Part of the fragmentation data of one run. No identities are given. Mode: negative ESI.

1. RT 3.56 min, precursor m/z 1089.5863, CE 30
1089.589 100
1089.526 2
1089.677 1

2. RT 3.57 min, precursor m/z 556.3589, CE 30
482.325 100

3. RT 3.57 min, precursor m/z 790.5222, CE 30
790.523 100
670.306 2

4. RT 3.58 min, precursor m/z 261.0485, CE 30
96.960 100

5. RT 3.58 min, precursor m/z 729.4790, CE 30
685.494 100
657.501 61
669.281 47
669.310 32
419.105 5

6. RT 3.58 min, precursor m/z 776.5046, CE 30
776.510 100

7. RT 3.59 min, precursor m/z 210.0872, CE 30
61.990 100

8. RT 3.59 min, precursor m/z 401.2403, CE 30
357.213 100
176.965 28
88.041 15
129.098 6

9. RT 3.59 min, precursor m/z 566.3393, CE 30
566.340 100
492.357 78
141.020 25
438.269 15

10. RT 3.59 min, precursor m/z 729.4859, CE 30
685.489 100
669.297 68
729.495 51
657.487 37
669.263 6
657.521 6
397.141 5

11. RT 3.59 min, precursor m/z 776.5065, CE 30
776.510 100
241.009 1

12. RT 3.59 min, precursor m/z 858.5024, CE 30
776.504 100
858.508 27
798.490 15
798.453 11

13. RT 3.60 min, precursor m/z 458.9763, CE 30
317.003 100
301.025 57
298.991 46
217.004 41
159.014 39
201.018 20
422.933 18
372.947 18
397.021 12
59.013 12

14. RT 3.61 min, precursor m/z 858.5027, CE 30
776.510 100
858.498 65
798.477 62
798.430 6
798.517 5

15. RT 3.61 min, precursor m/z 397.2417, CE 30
276.938 100
59.015 66
171.075 62
397.240 52
296.928 45
185.084 43
227.136 39
276.954 35
336.961 19
130.091 18

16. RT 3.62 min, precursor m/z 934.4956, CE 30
874.481 100
814.463 7

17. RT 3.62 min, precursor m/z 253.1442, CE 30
174.939 100
61.986 27
61.994 27
59.018 27
174.948 23

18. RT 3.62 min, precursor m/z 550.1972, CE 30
175.054 100

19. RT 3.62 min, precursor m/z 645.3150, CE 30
415.146 100
397.129 86
247.179 58
59.014 9

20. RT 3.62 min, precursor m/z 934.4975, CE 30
874.477 100
814.446 13
817.416 5

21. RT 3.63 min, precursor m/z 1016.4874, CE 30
956.487 100
896.450 59
956.435 44
896.465 24
420.978 23
1016.481 20
896.402 9
61.988 5

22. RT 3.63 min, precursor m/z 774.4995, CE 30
316.202 100

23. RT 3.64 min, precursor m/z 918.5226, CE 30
858.497 100
798.481 44
918.512 6

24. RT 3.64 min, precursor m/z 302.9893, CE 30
161.015 100
59.015 69
240.989 61
144.995 61
141.003 50
115.025 36
201.023 36
152.039 35
203.033 24
61.988 22

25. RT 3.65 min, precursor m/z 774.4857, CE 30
774.478 100
681.300 17
152.039 16
316.194 12

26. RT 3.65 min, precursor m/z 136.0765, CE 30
106.043 100

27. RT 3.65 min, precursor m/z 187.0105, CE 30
59.016 100
44.999 30
97.014 24
97.031 24
99.017 18
143.024 7
99.029 6

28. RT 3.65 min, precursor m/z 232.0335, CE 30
61.989 100

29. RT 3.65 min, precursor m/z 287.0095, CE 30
143.024 100
59.013 13

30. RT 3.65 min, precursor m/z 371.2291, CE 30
371.224 100
59.014 63
88.042 49
214.154 13

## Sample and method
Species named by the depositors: Galaxea fascicularis, Clavularia inflata
MS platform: ABI Sciex 6600 TripleTOF
Study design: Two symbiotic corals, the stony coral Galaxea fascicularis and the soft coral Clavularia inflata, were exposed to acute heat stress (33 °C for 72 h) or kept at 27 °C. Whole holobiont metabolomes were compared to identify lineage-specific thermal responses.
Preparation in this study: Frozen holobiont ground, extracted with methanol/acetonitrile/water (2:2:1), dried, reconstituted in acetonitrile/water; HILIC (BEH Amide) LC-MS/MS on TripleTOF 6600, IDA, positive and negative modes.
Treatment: control (27 °C)
Method: HILIC, negative mode
Time: 72 h
Material: whole coral holobiont
Title: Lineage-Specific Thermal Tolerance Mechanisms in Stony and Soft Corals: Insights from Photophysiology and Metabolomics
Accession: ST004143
